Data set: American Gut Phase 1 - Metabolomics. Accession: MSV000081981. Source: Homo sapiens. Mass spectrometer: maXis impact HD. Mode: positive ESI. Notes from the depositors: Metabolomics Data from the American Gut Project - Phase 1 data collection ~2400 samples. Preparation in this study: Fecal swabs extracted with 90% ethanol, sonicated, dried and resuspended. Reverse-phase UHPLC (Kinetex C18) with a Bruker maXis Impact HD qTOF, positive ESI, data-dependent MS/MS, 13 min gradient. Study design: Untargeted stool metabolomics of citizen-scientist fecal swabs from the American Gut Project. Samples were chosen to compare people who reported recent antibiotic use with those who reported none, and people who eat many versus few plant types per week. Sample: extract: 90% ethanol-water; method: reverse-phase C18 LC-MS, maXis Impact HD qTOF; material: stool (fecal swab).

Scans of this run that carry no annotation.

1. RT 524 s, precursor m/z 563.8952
mz,intensity
137.1026,4
183.1761,4
199.1684,10
226.0236,5
227.1996,100
228.2050,27
255.1632,4
255.2285,11
281.2928,4
282.2753,12
283.2629,21
301.1884,7
310.3094,5
319.2166,4
320.2301,4
403.3102,4
530.8724,4
549.5022,4
560.4211,5
561.3436,7
562.3224,4
563.8939,47

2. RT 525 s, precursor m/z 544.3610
mz,intensity
87.0394,2
89.0595,3
99.1144,5
165.1590,2
171.1304,3
177.1585,3
183.1755,6
222.1557,2
227.1512,2
227.2019,44
227.2789,2
228.2086,3
255.2365,2
283.2738,3
288.1993,3
451.9131,2
529.4065,3
541.4210,3
541.4611,5
541.8842,8
542.3799,3
544.3607,100

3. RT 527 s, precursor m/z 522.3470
mz,intensity
89.0579,12
107.0797,5
123.1131,6
133.0798,5
156.0995,5
162.1301,5
184.0786,5
190.9012,5
200.9419,5
225.0452,5
227.1967,24
279.1881,5
283.2620,8
283.2885,7
362.0297,5
367.2804,5
461.3643,8
464.4233,6
508.5175,5
519.8745,6
520.3594,10
522.3451,100

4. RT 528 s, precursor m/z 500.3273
mz,intensity
126.0517,12
171.1340,10
172.0149,8
183.1729,31
227.2032,45
243.1739,8
255.2325,9
256.2374,9
268.1737,9
283.2546,8
288.7592,11
290.1503,8
319.3390,15
333.1584,8
368.0221,11
447.3173,9
457.3391,12
479.2191,12
481.3024,11
498.3217,18
498.3734,15
500.3335,100

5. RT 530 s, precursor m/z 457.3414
mz,intensity
95.0856,6
131.0717,7
155.1010,7
171.1478,10
172.0209,6
183.1730,10
206.1626,6
227.1971,27
228.2034,12
277.8092,5
289.1472,8
301.1575,6
313.2834,11
405.3470,8
432.9112,6
454.4018,6
454.4663,5
455.3191,6
457.3463,100

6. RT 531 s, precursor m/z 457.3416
mz,intensity
109.1021,5
117.0685,3
118.0937,6
132.1030,4
155.0083,5
155.0987,7
200.1990,3
204.1050,6
227.1946,10
242.0732,4
270.2465,4
309.2732,5
357.3038,4
397.2777,4
403.3586,6
427.3720,6
430.7489,6
437.8636,7
440.2789,5
452.8336,4
455.3297,12
457.3370,100

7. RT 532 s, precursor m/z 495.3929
mz,intensity
98.9623,4
98.9836,100
109.1001,5
111.1164,4
115.1383,4
155.0211,4
171.0056,7
171.1398,5
173.0246,6
177.1156,5
219.1810,5
267.1754,28
267.7414,4
283.2607,5
346.0976,6
424.2769,5
433.2890,4
435.3604,25
436.3638,6
457.3424,13
469.2047,5
491.3264,4

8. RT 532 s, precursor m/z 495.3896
mz,intensity
87.0431,8
97.1019,4
98.9837,100
113.1281,3
116.9921,6
155.0082,8
167.1003,5
203.0980,3
229.0510,3
267.1691,21
268.1803,5
269.9774,3
283.2605,5
422.2730,4
435.3647,22
436.3472,4
436.3786,4
457.2610,4
457.3330,4
458.3322,4
492.5678,4
493.3750,3

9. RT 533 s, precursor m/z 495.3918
mz,intensity
83.0840,5
87.0411,15
98.9837,100
100.9903,5
135.1120,7
157.0949,5
172.1412,7
175.1482,6
267.1761,41
268.1801,8
309.1054,6
365.1568,9
421.2442,5
435.3600,36
436.3469,8
453.2685,5
457.3424,20
458.3448,7
481.3377,8
492.5075,5
493.2241,5
493.5493,5

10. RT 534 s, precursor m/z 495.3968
mz,intensity
87.0454,9
98.9831,100
137.1334,3
157.1225,2
169.1921,3
173.0153,2
237.2400,3
255.0021,2
267.1715,19
268.1727,7
285.1774,3
290.2344,3
304.7499,3
330.0989,3
353.3097,2
435.3110,3
435.3583,15
436.3637,8
447.3437,3
457.3475,5
460.8354,4
493.1572,3

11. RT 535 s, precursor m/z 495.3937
mz,intensity
87.0445,4
98.9830,100
112.0464,4
116.9705,5
173.1090,4
203.1342,9
229.1349,3
234.8105,7
255.2084,4
267.1717,28
271.2538,3
280.1983,5
284.2661,3
305.2842,4
346.9009,6
435.2604,3
435.3575,28
436.3632,13
457.3463,14
459.7513,4
493.3302,4
493.5424,7

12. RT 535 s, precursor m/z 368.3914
mz,intensity
86.0994,7
138.0544,7
200.1720,5
256.2656,4
284.2990,11
284.8133,8
312.3243,5
355.0627,5
368.3887,100

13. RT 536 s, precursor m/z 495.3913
mz,intensity
83.0829,3
98.9836,100
101.0971,5
116.9924,7
123.1120,4
133.0861,5
138.0910,3
152.1558,4
247.0675,3
256.2261,4
256.2434,4
267.1701,31
267.8663,11
268.1741,5
435.3581,26
436.3564,8
437.3632,5
457.3397,10
492.5492,6
493.2481,3
493.5467,4
493.7184,4

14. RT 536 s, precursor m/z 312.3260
mz,intensity
181.1631,7
270.2760,6
294.2997,6
310.3174,13
312.3279,100

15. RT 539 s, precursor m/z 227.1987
mz,intensity
95.0859,13
227.1961,100

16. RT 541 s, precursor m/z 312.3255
mz,intensity
96.0891,6
97.1009,17
224.1324,8
266.2662,7
267.1472,6
270.2785,8
271.0649,9
293.2803,9
294.1801,10
295.1935,5
310.3140,14
312.3294,100

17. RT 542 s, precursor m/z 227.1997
mz,intensity
81.0685,5
167.1402,8
184.0426,7
184.2019,14
227.2019,100

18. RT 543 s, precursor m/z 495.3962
mz,intensity
98.9830,100
101.0586,4
116.9926,12
139.1361,4
145.0672,3
176.1507,3
186.1216,4
220.9512,5
267.1686,21
268.1770,10
285.1872,3
435.2996,4
435.3259,3
435.3632,14
436.3603,14
437.2095,3
457.3449,10
457.4010,3
492.8161,4
493.2189,5
493.4069,4
493.5563,3

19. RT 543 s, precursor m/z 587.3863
mz,intensity
85.1005,42
86.0602,46
117.0919,43
133.0868,80
139.0621,45
169.1207,48
171.1348,59
175.1331,97
186.1268,73
203.1872,77
227.2026,86
245.9362,68
251.2285,45
252.2730,43
255.2285,45
285.2668,87
337.0618,42
475.3007,41
584.3782,96
584.4604,74
585.4250,81
585.4673,100

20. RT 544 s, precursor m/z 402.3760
mz,intensity
107.0828,9
150.0911,27
252.0074,6
323.0461,8
402.3727,100

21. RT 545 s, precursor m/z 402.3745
mz,intensity
150.0921,19
151.0900,6
195.1211,8
243.1281,5
247.9987,5
297.2767,8
300.1735,6
327.3476,5
384.3333,5
400.0911,8
400.2633,6
400.3076,4
402.3761,100

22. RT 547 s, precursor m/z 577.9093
mz,intensity
87.0449,32
117.0896,41
161.1294,13
200.0834,17
227.2017,97
228.2033,36
233.1542,16
255.2353,100
257.1748,14
283.2618,24
324.2940,19
341.3300,16
389.2466,14
442.3681,19
477.3989,14
558.5164,15
559.4835,13
569.4022,26
575.3729,49
575.4660,13
576.3216,13
577.9179,18

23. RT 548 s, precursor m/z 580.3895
mz,intensity
81.0320,3
109.1034,2
183.1742,2
185.1342,2
186.1250,4
227.2013,15
233.1742,3
255.2313,21
256.2380,6
282.2809,2
283.2631,8
284.2686,2
309.3245,2
310.3001,2
311.2891,2
333.1970,2
367.7472,4
377.2186,3
546.3364,2
577.9118,8
578.4106,6
580.3877,100

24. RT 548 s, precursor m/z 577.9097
mz,intensity
87.0444,11
89.0570,10
137.1357,10
157.1237,9
175.1320,17
186.1252,10
187.1552,9
227.1983,83
255.1581,9
255.2325,100
256.2339,25
277.2115,10
310.3037,12
313.3037,10
314.2141,9
367.2452,9
559.4736,10
571.4906,9
575.3857,36
575.4679,9
576.3816,15
577.9070,66

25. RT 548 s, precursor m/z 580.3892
mz,intensity
89.0560,2
117.0904,5
175.1331,3
199.1707,2
204.1647,2
211.1994,2
215.1469,3
227.1997,25
228.2074,3
233.1723,3
255.2311,14
277.2142,2
283.2649,5
284.2661,2
291.2189,2
487.3253,2
577.4457,3
577.9129,21
578.4207,6
578.5535,2
578.6312,3
580.3901,100

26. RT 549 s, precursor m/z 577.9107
mz,intensity
108.0865,26
109.0972,22
115.0766,25
117.0909,51
175.1314,18
199.1687,19
214.1485,22
215.1492,26
227.1993,96
228.2023,18
233.1782,35
235.1540,21
255.2308,100
277.2176,19
279.1760,23
283.2546,23
389.2560,22
575.3574,37
575.4146,59
575.8401,21
576.3176,21
577.9193,54

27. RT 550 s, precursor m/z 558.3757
mz,intensity
87.0438,8
98.9831,2
117.0871,5
124.0868,23
125.0879,7
125.1349,4
134.1141,2
135.1183,3
177.1184,4
227.2021,13
228.2021,5
255.2306,17
297.2208,2
300.2445,3
305.1380,3
373.3192,3
388.3184,2
541.3907,6
555.4288,3
555.9079,5
556.4043,6
558.3775,100

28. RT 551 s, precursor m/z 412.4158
mz,intensity
109.0993,9
125.1229,11
132.0975,8
151.0791,7
172.0955,6
190.8949,7
191.1767,6
203.1388,8
210.1112,8
214.0809,6
217.1938,7
234.2162,7
271.1599,9
394.3040,5
410.4724,24
412.4181,100

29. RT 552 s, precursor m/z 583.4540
mz,intensity
87.0436,9
99.0803,8
117.0904,25
171.1422,4
186.1240,9
204.1517,4
215.1444,18
244.1712,5
247.8336,6
283.2636,20
331.2068,4
414.8463,4
456.8406,4
467.3038,5
496.7815,5
580.3890,32
580.5405,10
580.8890,13
581.3903,10
581.4468,20
581.5477,5
583.4566,100

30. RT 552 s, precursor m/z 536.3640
mz,intensity
166.1264,13
177.1110,11
196.9108,11
198.9123,25
207.2113,14
227.1995,12
237.2268,13
255.2312,20
281.2874,12
282.2790,100
283.2778,12
299.3082,23
331.0822,17
349.0687,16
426.6998,11
435.3777,12
479.5301,12
480.3105,12
501.2600,12
533.4197,13
534.3600,11
536.3597,91

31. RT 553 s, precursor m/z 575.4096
mz,intensity
89.0542,5
115.0738,11
117.0895,23
175.1327,38
186.1230,15
195.1494,6
204.1551,14
206.1426,8
227.2002,100
233.1737,16
255.2370,5
257.9382,6
273.1812,6
291.2080,8
292.2185,8
325.0807,6
349.2547,5
367.3554,16
554.5189,12
572.5229,7
573.3546,9
573.3891,11

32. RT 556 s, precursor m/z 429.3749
mz,intensity
98.1031,5
130.0635,6
161.0624,7
163.0330,6
163.1109,6
165.0903,42
167.0690,15
175.1116,8
177.0894,15
191.0638,6
193.0863,9
205.1246,19
233.1503,6
249.1520,6
275.2138,6
331.2688,5
359.2920,7
373.3093,7
403.3530,7
411.3601,10
427.3020,54
429.3686,100

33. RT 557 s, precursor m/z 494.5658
mz,intensity
85.0995,3
98.9840,100
116.9943,3
169.1956,4
175.1278,2
242.2903,3
255.2314,3
267.1712,18
268.1792,3
283.2582,2
435.3558,22
436.3630,9
453.3303,4
457.3444,4
492.3388,9
494.5658,14

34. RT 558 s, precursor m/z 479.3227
mz,intensity
98.9831,100
116.9938,9
267.1722,18
268.1764,4
385.8341,2
435.3601,12
436.3645,4
479.3231,14

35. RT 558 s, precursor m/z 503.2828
mz,intensity
97.0645,10
202.1755,10
222.0280,5
255.2327,6
320.1374,4
387.2045,4
433.3459,6
455.0840,5
457.2729,7
478.3921,4
484.8737,5
500.3763,10
501.3231,16
501.3826,7
503.2849,100

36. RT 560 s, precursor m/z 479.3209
mz,intensity
85.0996,3
98.9829,100
100.9882,2
116.9933,7
181.1996,2
267.1712,11
435.3598,11
436.3664,6
479.3236,18

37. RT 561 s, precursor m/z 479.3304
mz,intensity
98.9553,2
98.9832,100
116.9950,10
267.1696,8
268.1735,3
285.1799,3
435.3593,10
436.3620,7
437.3689,2

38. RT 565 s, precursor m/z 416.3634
mz,intensity
119.0829,6
137.0601,11
138.0625,5
146.1052,6
150.0643,5
151.0734,85
152.0862,8
160.0928,8
164.0826,10
165.0897,8
177.0901,18
187.1137,6
191.1076,26
192.1067,6
205.1177,6
215.1798,7
259.2099,7
260.2064,5
277.2855,7
324.2149,6
414.3172,11
416.3667,100

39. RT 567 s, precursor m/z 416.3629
mz,intensity
81.0546,3
81.0679,3
86.0227,3
122.0687,4
149.0936,4
150.0684,5
151.0740,49
152.0779,5
164.0740,4
165.0948,4
177.0882,10
186.7819,3
191.1077,16
192.1069,5
205.1233,12
206.1151,2
219.1366,3
243.1955,2
373.3118,3
397.3490,2
399.3712,3
416.3643,100

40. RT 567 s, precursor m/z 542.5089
mz,intensity
83.0855,4
205.1231,5
233.1839,5
242.2853,5
252.2663,22
253.0156,5
253.2704,7
254.2501,6
258.8338,4
266.9758,5
270.2795,34
271.2783,6
272.2487,4
273.2579,11
285.1780,4
471.3430,7
506.5027,8
524.5043,63
525.5052,39
526.5010,7
540.3180,6
542.5139,100

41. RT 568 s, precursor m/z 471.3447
mz,intensity
88.0473,47
89.0611,57
97.0631,36
98.9850,43
104.9914,100
123.1149,64
133.0884,48
153.0038,45
179.1158,48
181.0999,43
254.1617,36
289.1497,41
293.1171,34
299.2705,83
455.3551,40
468.5337,48
469.2492,38
469.3167,45
469.3725,66

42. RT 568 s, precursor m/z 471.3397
mz,intensity
87.0418,7
98.9816,5
104.9825,5
107.0841,7
123.0002,7
167.0897,5
221.1392,7
223.1114,6
247.0116,7
258.9933,5
268.7042,6
300.9620,5
335.3309,6
411.3229,8
450.9065,4
453.3169,5
454.3624,5
468.4775,4
469.3070,7
469.3505,6
469.4793,7
471.3351,100

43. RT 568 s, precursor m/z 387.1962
mz,intensity
168.0709,8
169.0950,6
205.1891,4
240.1662,8
283.1551,5
313.1691,6
338.3371,7
341.0659,6
341.1801,4
342.1737,5
371.2287,9
383.1682,4
385.2446,24
385.2894,17
387.1998,100

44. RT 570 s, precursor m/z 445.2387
mz,intensity
169.1205,6
199.1529,6
309.1294,5
350.2607,5
389.7194,5
399.2326,7
400.2496,5
417.3768,6
429.2341,5
442.7408,11
443.2574,5
443.3027,31
443.3338,72
443.4591,7
445.2406,100

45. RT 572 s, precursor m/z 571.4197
mz,intensity
90.0629,5
138.0926,7
146.1103,6
177.1097,6
185.1343,6
200.1198,7
200.1727,7
209.1005,9
227.1982,19
228.2132,6
229.2114,7
233.1759,6
408.2314,6
488.3791,7
543.3708,6
551.5648,6
568.4025,8
568.4358,12
569.3818,13
569.4203,8
569.5760,15
571.4224,100

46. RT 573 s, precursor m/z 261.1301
mz,intensity
179.1428,8
188.0788,5
202.8992,7
207.1217,7
261.1297,100

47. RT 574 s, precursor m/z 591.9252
mz,intensity
108.0823,23
158.1280,17
171.1476,23
192.0864,18
227.1980,95
233.2220,17
255.2315,79
258.0670,29
283.2647,85
310.3140,100
311.3137,21
321.7152,18
327.3439,23
359.2738,17
363.1833,24
377.2114,21
381.3854,19
433.9785,23
579.5693,21
588.9317,23
589.3613,45
591.9254,94

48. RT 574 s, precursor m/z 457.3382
mz,intensity
122.0662,4
123.1172,4
140.0765,4
155.0128,9
172.1425,3
181.0450,3
182.9956,3
191.1695,2
219.2085,3
271.1463,2
289.1548,3
299.9841,3
312.1862,2
360.2929,4
399.2788,2
411.2672,4
413.2207,5
440.3734,3
454.3440,3
455.3356,6
457.3415,100

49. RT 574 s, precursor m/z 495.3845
mz,intensity
87.0430,10
98.9834,100
116.9919,6
117.0934,2
117.1184,3
123.0818,2
199.1690,3
267.1738,22
268.1719,3
283.2557,5
285.1858,2
384.3008,2
406.8114,3
435.3574,17
436.3676,5
437.2263,3
457.3391,15
459.2768,3
475.3846,2
492.5540,2
493.2243,3
493.5564,3

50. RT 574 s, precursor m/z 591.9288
mz,intensity
184.1767,13
227.1985,49
228.2055,17
255.2316,100
283.2623,41
284.2444,18
284.2647,14
301.2007,13
310.3153,19
311.2964,18
424.3036,15
517.0085,14
555.4358,28
565.3849,17
588.5372,14
588.8844,26
589.3471,28
589.3879,19
589.4413,25
589.5536,14
590.3481,14
591.9260,66

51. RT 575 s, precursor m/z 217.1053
mz,intensity
107.0848,7
135.9240,7
217.1032,100

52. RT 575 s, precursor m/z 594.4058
mz,intensity
128.1081,2
135.1188,3
177.1114,3
183.1753,3
227.2012,10
240.1179,2
255.2363,9
256.2299,3
283.2655,19
311.3161,3
315.1918,2
337.2321,2
518.4019,2
555.4398,3
556.4467,4
588.7365,2
591.3663,4
591.9179,11
592.3798,2
592.4348,11
592.5096,3
594.4067,100

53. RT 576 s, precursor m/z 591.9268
mz,intensity
108.0906,14
133.0659,15
217.1455,12
227.1995,99
228.2055,19
255.2395,13
283.2681,82
284.2600,15
284.2785,16
311.3104,14
312.3297,14
535.2991,13
537.4194,13
555.4316,24
556.4347,13
588.4236,14
588.5524,14
589.3671,36
589.4319,17
589.9445,15
590.3532,15
591.9284,100

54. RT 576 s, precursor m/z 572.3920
mz,intensity
85.1015,6
121.0921,7
133.0875,7
227.1971,10
249.1436,6
254.2861,6
279.1906,6
283.2592,11
406.3055,6
419.2491,6
440.1685,7
511.4733,6
517.4832,8
552.5262,20
553.5291,9
555.4279,8
569.3120,18
569.4084,11
570.3348,8
570.4209,11
570.5523,32
572.3914,100

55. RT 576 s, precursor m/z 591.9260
mz,intensity
83.0847,35
185.1135,21
197.1227,25
199.0920,27
228.2022,81
255.2292,90
283.2681,78
284.2382,21
309.2262,22
311.3105,81
314.2038,24
327.3347,23
414.2216,48
425.2570,23
457.3317,20
533.2988,22
555.4390,82
556.4505,72
588.8972,22
589.5407,27
590.3619,27
591.9175,100

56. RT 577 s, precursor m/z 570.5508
mz,intensity
87.0455,26
123.1174,14
140.0654,15
170.1550,16
227.2063,23
228.2115,31
238.2524,16
255.2344,40
266.2791,16
284.2923,35
299.0547,17
310.3373,17
311.1081,18
316.3204,14
515.4401,14
527.3669,16
534.5278,21
552.4940,16
552.5453,35
567.3326,15
567.3647,19
570.5516,100

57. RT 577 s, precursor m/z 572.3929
mz,intensity
81.0747,6
87.0453,8
95.0866,5
99.0820,6
135.0955,5
161.0611,7
227.2014,27
228.2067,9
255.2350,7
264.2166,5
283.2650,9
284.2642,5
284.2981,8
552.5327,29
553.3897,6
569.3032,8
569.4711,8
569.9116,19
569.9945,5
570.4273,16
570.5446,44
572.3944,100

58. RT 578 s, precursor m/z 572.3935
mz,intensity
117.0885,4
127.1164,4
211.2025,4
227.2012,22
255.2430,6
266.2800,5
271.1492,3
283.2647,5
284.2954,9
311.3065,3
329.7381,3
545.2963,6
551.5513,4
552.5297,11
569.3134,6
569.5435,3
569.9196,3
570.3311,4
570.4219,13
570.4949,5
570.5461,26
572.3942,100

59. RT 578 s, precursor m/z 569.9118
mz,intensity
79.0568,43
132.1012,32
145.1010,34
211.2078,31
227.1998,44
233.1559,35
238.2594,32
250.2633,33
283.2805,100
309.3365,48
312.3076,37
357.2494,38
510.4910,39
522.5309,35
527.3477,62
534.5198,44
535.5472,41
544.4814,37
552.5431,75
553.5284,56
566.5673,74
567.9231,31

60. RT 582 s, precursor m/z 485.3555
mz,intensity
80.9481,5
89.0482,6
104.9908,16
197.0420,8
231.9140,6
380.1861,6
467.3714,7
483.3621,13
485.3611,100

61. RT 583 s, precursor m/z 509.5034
mz,intensity
87.0422,11
99.0831,13
123.0829,13
133.0817,12
171.1447,10
226.2180,10
254.2496,63
255.2490,14
271.2740,27
281.2917,12
282.2765,27
283.1770,32
283.2890,22
299.3104,35
301.2239,10
327.3362,10
422.3751,10
491.4288,10
506.3441,16
507.3147,12
507.4502,12
509.5077,100

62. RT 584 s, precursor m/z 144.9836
mz,intensity
102.0996,6
121.9661,100
126.9630,6
131.9613,25
144.9807,54

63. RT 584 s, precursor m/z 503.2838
mz,intensity
82.9435,6
121.0650,5
201.0339,4
277.0453,5
339.2882,5
387.2028,6
457.2893,7
459.2096,5
465.2238,5
469.3990,5
482.8814,5
500.4127,6
501.3116,11
501.3580,9
501.4673,4
503.2866,100
